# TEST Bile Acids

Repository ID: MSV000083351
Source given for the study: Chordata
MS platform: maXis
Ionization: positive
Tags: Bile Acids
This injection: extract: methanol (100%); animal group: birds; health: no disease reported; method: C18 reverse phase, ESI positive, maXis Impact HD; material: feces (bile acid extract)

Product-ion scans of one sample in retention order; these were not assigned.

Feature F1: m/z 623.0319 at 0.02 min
623.0322 999
540.0056 891
558.0167 334
477.9891 325
475.9929 211
393.9705 184
455.9869 164
413.9768 126
331.9525 117
415.9724 117
541.0085 110
289.9430 69
351.9594 59
457.9810 54
478.9871 47
353.9547 45

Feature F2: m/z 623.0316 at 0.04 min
623.0318 999
540.0062 892
477.9892 341
558.0165 304
393.9703 182
475.9929 182
455.9873 154
415.9721 141
413.9760 122
541.0103 103
331.9536 93
457.9829 64
351.9587 60
289.9442 56
395.9650 44
478.9838 40

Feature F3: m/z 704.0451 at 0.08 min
644.0110 999
602.0303 365
645.0171 114
622.0248 90
373.7853 59
603.0110 59
685.9666 58
582.0261 57

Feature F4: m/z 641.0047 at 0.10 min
602.0154 999
603.0285 153
641.0037 139
290.8589 108
547.9387 97

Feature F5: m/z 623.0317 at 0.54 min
540.0065 999
623.0319 967
477.9896 371
558.0172 329
393.9698 222
475.9926 219
455.9861 178
413.9756 136
415.9740 130
541.0095 122
331.9527 109
351.9593 92
289.9424 63
457.9837 61
478.9881 51
287.9473 45
125.9917 45
395.9661 44
269.9360 41
352.9464 41
559.0213 40
373.9615 40

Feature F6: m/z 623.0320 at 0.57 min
623.0314 999
540.0059 986
477.9894 374
558.0146 327
475.9940 228
393.9720 220
455.9867 181
413.9767 144
415.9729 132
541.0082 110
331.9538 109
351.9591 73
457.9803 63
289.9426 57
353.9545 51
559.0170 43
329.9566 43
290.9273 42
395.9651 42
478.9844 40
373.9630 37

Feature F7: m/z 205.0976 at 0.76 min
146.0609 999
118.0658 823
144.0796 446
143.0734 374
132.0804 240
170.0587 219
147.0608 196
159.0924 174
142.0637 169
188.0716 161
115.0521 132
189.0721 125
145.0836 96
117.0552 83
160.0725 73
131.0724 71
160.0967 54
165.1115 53
163.1067 51

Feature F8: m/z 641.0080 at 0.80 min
602.0253 999
603.0281 205

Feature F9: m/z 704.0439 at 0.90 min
644.0080 999
602.0204 161
645.0138 126
686.9830 66
603.0376 47
685.9753 47

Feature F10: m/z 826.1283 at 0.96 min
622.0289 999
188.0715 619
623.0322 194
205.0975 114
644.0210 65
629.9656 64
189.0660 57
221.0307 56
446.0092 53
206.0951 52
624.0502 52

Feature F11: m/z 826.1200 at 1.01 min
622.0280 999
188.0706 800
623.0237 140
146.0634 99
189.0721 98
205.0934 83
205.0183 44
540.0081 43
634.9878 43
742.9679 41
740.9901 39

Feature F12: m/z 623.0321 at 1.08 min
540.0066 999
623.0322 992
477.9904 352
558.0165 331
393.9717 192
475.9929 185
455.9876 174
413.9759 135
415.9726 127
331.9528 123
541.0098 116
351.9600 72
457.9809 62
289.9433 59
353.9560 59
478.9867 59
395.9642 44
291.9384 40
269.9361 40
559.0197 38

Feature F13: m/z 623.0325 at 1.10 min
623.0312 999
540.0052 933
477.9895 353
558.0153 293
393.9704 241
455.9870 207
475.9936 186
415.9723 138
413.9762 132
541.0087 122
331.9534 117
351.9583 84
289.9427 69
457.9831 66
353.9563 47
287.9479 43
333.9513 41
559.0189 38
290.9279 38

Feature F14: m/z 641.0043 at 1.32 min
602.0221 999
192.0665 125
641.0104 115
282.9500 107
518.0031 100

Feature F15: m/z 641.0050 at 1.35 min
602.0266 999
582.0159 211
319.0478 192
296.1488 187
603.0361 179

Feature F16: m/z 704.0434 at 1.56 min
644.0101 999
602.0258 140
645.0224 87
582.0115 74
331.9588 63
360.9641 52

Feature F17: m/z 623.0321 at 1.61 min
623.0323 999
540.0060 941
477.9895 369
558.0162 283
393.9704 211
475.9945 174
455.9865 162
415.9732 154
541.0070 131
413.9765 125
351.9599 92
331.9533 92
457.9821 54
290.9273 53
287.9466 53
289.9431 53
478.9886 42
333.9508 41
395.9682 40
353.9555 39
373.9644 38
391.9755 36

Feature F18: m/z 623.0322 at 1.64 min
540.0064 999
623.0323 962
558.0172 360
477.9891 351
393.9709 236
475.9930 214
455.9862 169
415.9721 126
413.9764 125
541.0093 114
331.9536 96
351.9611 80
457.9846 70
289.9424 64
287.9471 48
373.9651 43
353.9549 40
333.9496 40
269.9387 38
125.9917 37
395.9656 37
478.9883 35

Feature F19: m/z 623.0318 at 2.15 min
540.0061 999
623.0316 968
477.9889 354
558.0159 344
475.9915 228
455.9867 202
393.9704 202
413.9758 158
331.9539 130
415.9728 128
541.0079 106
351.9595 91
457.9837 74
353.9567 60
289.9432 57
478.9885 50
395.9646 48
559.0211 47
269.9362 45
291.9365 43
373.9632 43
329.9558 37

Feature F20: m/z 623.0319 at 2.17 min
540.0053 999
623.0322 980
477.9885 380
558.0165 344
475.9924 240
393.9711 201
455.9861 199
413.9768 151
415.9731 139
541.0087 128
331.9529 120
351.9598 85
289.9430 83
457.9818 55
353.9548 51
290.9272 44
269.9366 42
478.9881 42
291.9371 41
125.9913 39
559.0183 39
333.9486 37

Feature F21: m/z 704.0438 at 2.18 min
644.0082 999
602.0302 222
645.0208 120
195.0001 49
477.9201 49

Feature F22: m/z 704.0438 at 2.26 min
644.0117 999
645.0274 176
602.0312 137
477.7601 50

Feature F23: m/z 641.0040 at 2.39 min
602.0228 999
603.0355 228
337.1573 221

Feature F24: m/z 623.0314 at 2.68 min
623.0320 999
540.0058 966
477.9901 377
558.0157 308
393.9697 197
475.9945 192
455.9872 174
415.9735 124
413.9771 123
541.0105 115
331.9539 93
351.9604 82
289.9446 66
457.9825 57
353.9546 51
559.0198 40
478.9844 39
395.9685 39
373.9621 36

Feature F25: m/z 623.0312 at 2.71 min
540.0060 999
623.0322 986
477.9897 358
558.0162 326
393.9707 222
475.9933 216
455.9866 173
415.9728 129
413.9781 118
541.0096 112
331.9534 95
351.9595 94
289.9427 73
457.9821 62
559.0188 56
478.9880 44
395.9662 44
287.9460 38

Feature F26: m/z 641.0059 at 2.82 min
602.0217 999
622.0303 226
603.0225 212
582.0099 157
337.1310 108
205.0509 104
518.0323 103
455.9846 94
284.1924 87
185.0850 85
310.9721 84

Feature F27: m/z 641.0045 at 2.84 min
602.0247 999
622.0231 99
603.0297 79
616.2092 72
582.0233 64
538.0018 60
640.9959 52
524.9911 43
371.9710 41

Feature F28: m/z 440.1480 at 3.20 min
283.1084 999
255.1133 955
266.0804 177
256.1178 164
241.0952 152
284.1103 150
240.0887 101
227.1149 96
268.0831 96
257.1241 73
210.0929 64
212.0916 58
239.0831 42
226.0759 42
269.0881 38
242.0955 33
267.0900 30
137.0017 26
252.1916 26
256.0630 26
120.0831 25
347.1942 24

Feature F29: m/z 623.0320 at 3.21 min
623.0322 999
540.0058 973
477.9894 388
558.0159 350
475.9936 229
393.9688 219
455.9873 199
415.9722 151
413.9774 139
541.0085 116
331.9536 99
351.9604 93
457.9854 66
289.9436 62
353.9550 47
269.9358 46
395.9657 44
333.9501 42
329.9588 42
290.9268 41
373.9626 41
478.9874 39

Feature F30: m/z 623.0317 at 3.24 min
540.0062 999
623.0311 977
477.9896 392
558.0165 297
475.9929 228
393.9695 223
455.9875 204
413.9761 143
541.0078 138
415.9738 135
331.9535 119
351.9607 85
457.9841 68
289.9423 56
478.9875 52
353.9559 44
395.9649 43
269.9369 38
373.9638 38
287.9467 37
290.9277 37
333.9485 36

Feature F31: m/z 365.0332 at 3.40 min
285.0764 999
286.0800 162
270.0496 129
242.0579 48
229.0882 34
197.0606 27
273.1230 24
168.0605 23
225.0508 21
287.0788 21
255.1113 19
169.0642 18
241.0964 17
99.0567 16
271.0607 15
238.1287 14
201.1026 13
128.0739 13
284.0665 12
334.8752 12
166.0929 11
176.9834 11

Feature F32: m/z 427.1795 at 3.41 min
329.2101 999
330.2142 239
175.1143 152
107.0834 108
283.2034 106
293.1876 101
147.1155 97
153.0928 93
255.1132 92
229.1561 85
219.1055 80
190.0924 77
234.0977 77
101.0620 71
271.0733 66
119.0876 61
221.1302 59
208.0403 57
112.0886 56
269.1860 56
197.9560 55
293.1051 54

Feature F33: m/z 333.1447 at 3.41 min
255.1145 999
227.1199 258
241.0960 246
256.1133 211
240.0894 194
273.1268 167
210.0917 118
226.0752 103
229.1004 96
291.1337 93
213.0672 90
242.1076 89
213.1034 88
274.1305 83
238.0818 81
283.1037 79
212.0987 77
301.1156 72
228.1223 67
227.0801 64
244.0943 51
237.1017 48

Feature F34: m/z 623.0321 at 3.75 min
623.0319 999
540.0061 894
477.9894 323
558.0153 288
475.9934 189
393.9701 181
455.9872 167
415.9710 126
413.9777 103
541.0088 88
331.9534 84
351.9595 69
457.9830 54
289.9440 48
478.9902 42

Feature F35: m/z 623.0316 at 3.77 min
623.0312 999
540.0054 961
477.9886 371
558.0166 312
475.9932 221
393.9702 210
455.9878 177
415.9706 147
413.9753 135
541.0091 121
331.9536 116
351.9609 72
457.9818 66
289.9428 57
291.9358 50
395.9651 46
353.9552 43
290.9266 42
478.9871 41
373.9643 37

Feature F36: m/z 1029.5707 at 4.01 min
478.2614 999
496.2712 622
514.2828 379
460.2503 319
479.2644 285
497.2753 202
462.2660 169
480.2707 169
498.2800 109
515.2841 101
461.2521 95
335.2370 90
464.2798 81
536.2647 60
481.2777 60
463.2685 54
516.2885 48
532.2952 45
353.2475 44
518.2557 44
337.2505 37
336.2370 34

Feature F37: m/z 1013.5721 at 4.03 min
462.2666 999
480.2763 471
478.2619 324
464.2802 286
498.2873 279
463.2702 257
496.2725 169
337.2519 127
481.2806 124
516.2973 114
460.2519 105
514.2828 96
479.2644 94
499.2900 83
450.2676 82
465.2842 71
482.2846 49
497.2760 48
335.2371 39
338.2554 34
517.3026 32
461.2552 32

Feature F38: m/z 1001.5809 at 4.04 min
462.2662 999
480.2770 436
463.2693 300
498.2875 260
337.2514 134
464.2755 130
481.2800 125
516.2974 93
450.2662 85
499.2907 80
482.2790 46
338.2546 35
465.2796 29
517.3009 25
319.2409 24
451.2686 22
500.2905 21
468.2781 17
478.2606 16
208.0635 14
1001.5783 14
126.0212 14

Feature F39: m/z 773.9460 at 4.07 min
462.2659 999
480.2767 477
463.2693 295
498.2875 286
337.2517 149
481.2804 143
516.2985 112
499.2908 87
464.2678 77
482.2783 39
338.2549 38
517.3007 33
500.2892 26
319.2410 26
465.2692 14
227.1423 11
126.0214 11
518.3013 10

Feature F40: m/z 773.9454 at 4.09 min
462.2663 999
480.2771 574
498.2878 312
463.2699 296
481.2802 169
337.2515 166
516.2983 126
499.2918 92
464.2678 80
482.2790 47
338.2548 42
517.3019 37
500.2890 29
319.2418 25
465.2686 17
208.0635 16
126.0213 13
227.1421 13
518.3009 11

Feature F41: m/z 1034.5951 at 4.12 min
480.2769 999
462.2662 591
481.2804 315
498.2876 290
516.2981 234
463.2698 193
337.2517 98
499.2905 97
482.2787 96
517.3016 77
464.2680 56
338.2556 30
500.2891 28
1031.5894 26
208.0634 26
518.2990 24
483.2785 20
1032.5918 17
465.2694 12
319.2413 10

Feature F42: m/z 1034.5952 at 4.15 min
480.2767 999
462.2661 737
516.2981 410
498.2875 316
481.2803 313
463.2698 239
517.3011 133
337.2517 120
499.2908 104
482.2781 94
208.0632 71
464.2676 69
518.2995 40
338.2550 36
500.2891 31
1031.5898 24
483.2797 20
1032.5927 17
465.2674 14
126.0216 11

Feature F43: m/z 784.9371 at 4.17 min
538.2797 999
480.2764 850
462.2672 511
539.2838 288
520.2686 259
481.2796 208
498.2858 166
516.2998 154
463.2695 149
337.2510 120
502.2588 88
208.0630 84
521.2763 73
482.2819 72
540.2849 65
499.2884 58
517.3011 51
464.2702 49
338.2548 40
431.2781 35
503.2602 34
500.2935 34

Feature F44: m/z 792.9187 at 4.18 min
480.2777 999
462.2690 274
481.2828 224
538.2787 160
463.2701 109
498.2858 99
500.2149 76
516.2960 74
482.2829 66
520.2742 61
337.2562 51
539.2861 50
518.2228 42
464.2664 36
560.2728 32
502.2576 28
208.0646 27
501.2191 24
499.2889 24
370.1657 24
338.2539 22
504.3138 20

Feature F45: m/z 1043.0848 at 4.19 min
480.2768 999
516.2984 760
538.2805 722
498.2884 446
481.2806 280
539.2831 270
462.2657 223
517.3002 172
499.2897 132
520.2698 85
463.2687 81
540.2835 79
518.2991 72
1031.5862 63
482.2796 58
533.3231 41
500.2880 41
1032.5842 31
521.2802 26
464.2666 21
337.2509 19
1033.5804 16

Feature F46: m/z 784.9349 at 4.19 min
480.2773 999
538.2787 697
462.2658 401
481.2783 321
520.2690 297
539.2847 193
482.2795 122
516.2997 112
498.2871 110
521.2717 108
502.2600 99
463.2755 92
540.2772 83
499.2935 60
337.2536 54
503.2620 49
464.2817 41
517.3028 37
201.1631 33
522.2753 30
208.0652 25
300.1220 21

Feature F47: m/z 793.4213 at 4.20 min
480.2760 999
481.2850 400
462.2660 232
520.2682 172
498.2885 165
482.2798 164
534.1973 138
463.2692 120
337.2476 78
499.2904 76
535.1950 74
538.2770 73
521.2688 54
539.2809 50
330.1381 47
516.2990 45
208.0605 40
536.2314 40
570.2101 39
355.2666 38
553.2074 36
126.0237 35

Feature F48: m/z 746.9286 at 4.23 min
464.2821 999
465.2854 234
482.2922 119
462.2670 74
480.2782 63
466.2840 52
339.2690 32
483.2974 29
208.0634 23
463.2692 23
500.3039 21
337.2517 17
481.2812 17
126.0226 15
498.2851 15
201.1625 13
321.2576 10
215.1782 10

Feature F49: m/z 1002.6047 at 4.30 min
464.2825 999
465.2852 573
482.2924 274
466.2837 162
483.2958 88
500.3027 62
339.2673 38
467.2844 29
999.5989 29
484.2939 26
501.3062 19
1000.6022 19
201.1632 16
208.0634 15
126.0218 11
340.2710 11

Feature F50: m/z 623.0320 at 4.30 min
623.0313 999
540.0055 872
477.9888 343
558.0163 292
475.9924 189
455.9859 172
393.9698 168
415.9718 121
413.9756 120
541.0078 98
331.9536 85
351.9592 60
289.9427 54
457.9842 44
353.9544 41

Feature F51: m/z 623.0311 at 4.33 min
623.0314 999
540.0054 893
477.9894 349
558.0158 290
393.9705 200
475.9925 186
455.9870 165
415.9721 116
413.9769 116
541.0089 106
331.9533 97
351.9607 63
289.9439 53
457.9837 48
353.9556 44
291.9366 40
478.9864 39
559.0175 39

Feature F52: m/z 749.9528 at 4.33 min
464.2816 999
465.2856 291
482.2921 119
466.2832 82
483.2961 37
339.2669 30
500.3031 24
201.1632 16
467.2837 15
208.0636 15
484.2916 11
126.0216 10

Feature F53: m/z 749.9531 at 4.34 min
464.2815 999
465.2854 301
482.2926 118
466.2835 82
483.2958 37
339.2672 35
500.3034 22
201.1627 17
467.2842 17
208.0633 16
126.0216 10

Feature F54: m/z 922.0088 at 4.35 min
922.0084 999
464.2813 103
465.2870 18
677.9734 17
789.9927 17
482.2931 15
339.2707 9
466.2813 7

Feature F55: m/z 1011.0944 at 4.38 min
522.2845 999
464.2823 934
482.2935 441
523.2873 303
465.2841 275
500.3040 169
483.2968 140
999.5994 109
524.2875 109
466.2813 85
504.2770 76
1000.5998 75
501.3062 62
484.2976 34
505.2763 33
1001.6047 29
525.2891 28
486.2632 24
467.2841 19
981.5941 16
502.3038 15
1002.6061 11

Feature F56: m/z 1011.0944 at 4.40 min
522.2851 999
464.2820 933
482.2933 396
523.2888 299
465.2852 291
500.3010 161
483.2954 113
999.5944 97
504.2746 96
524.2849 95
466.2847 83
1000.6064 61
501.3050 53
486.2586 36
1001.5997 27
505.2743 26
484.2881 23
525.2867 20
502.3018 14
467.2913 14
506.2791 12
981.5953 12

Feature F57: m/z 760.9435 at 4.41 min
464.2819 999
522.2848 657
465.2831 313
504.2742 271
486.2639 251
523.2871 207
482.2922 134
505.2782 89
466.2799 84
487.2661 81
524.2874 69
483.2954 58
184.0732 35
500.3070 32
339.2716 26
506.2762 25
488.2639 24
467.2848 22
148.0035 21
201.1647 19
501.3084 15
484.2942 13

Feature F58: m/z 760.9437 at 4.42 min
464.2820 999
522.2848 641
465.2849 328
504.2727 268
486.2637 251
523.2877 183
482.2919 142
466.2812 100
505.2801 73
487.2664 60
524.2886 53
184.0715 40
483.2944 39
339.2681 33
500.3018 31
506.2741 27
488.2618 24
148.0043 21
525.2845 18
201.1622 17
467.2813 16
208.0610 13

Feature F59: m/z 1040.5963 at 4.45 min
464.2815 999
465.2852 286
482.2928 150
466.2846 87
483.2976 42
500.3027 35
339.2682 29
329.2502 23
208.0634 15
201.1647 13
965.5068 13
484.2917 13
467.2831 10

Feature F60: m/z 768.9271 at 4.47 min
464.2815 999
465.2849 271
522.2852 89
482.2885 67
466.2819 67
502.2305 60
504.2745 45
339.2670 44
201.1627 36
483.2974 32
503.2295 24
486.2613 23
208.0627 22
329.2460 21
520.2420 20
523.2913 20
288.1233 19
467.2788 18
126.0215 18
382.2042 18
544.2676 17
340.2703 16

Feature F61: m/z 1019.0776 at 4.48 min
464.2817 999
522.2842 514
482.2930 397
465.2843 260
500.3044 140
523.2893 136
483.2972 117
466.2834 114
501.3081 52
999.6019 52
484.2926 42
504.2771 39
965.5061 39
1000.5992 31
966.5122 30
524.2872 30
1001.5294 27
1001.5921 23
538.2580 22
467.2794 22
544.2653 20
1002.5306 20

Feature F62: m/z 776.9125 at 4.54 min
464.2814 999
465.2865 310
518.2018 254
466.2838 86
482.2900 78
519.2067 69
522.2852 68
520.2069 48
339.2694 47
536.2123 47
504.2786 37
215.1788 29
343.2555 29
523.2803 26
517.2021 24
500.3134 23
483.2893 19
325.2539 19
340.2699 17
486.2594 17
516.2063 17
535.2000 16

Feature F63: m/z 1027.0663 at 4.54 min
464.2825 999
482.2923 414
465.2847 251
500.3035 218
522.2849 148
483.2945 139
523.2896 81
466.2814 80
501.3071 78
999.5942 63
343.2634 55
622.0295 49
524.2849 39
1000.6009 36
502.3065 32
484.2917 28
504.2719 26
518.1987 25
981.4681 25
344.2685 21
361.2754 21
525.2889 17
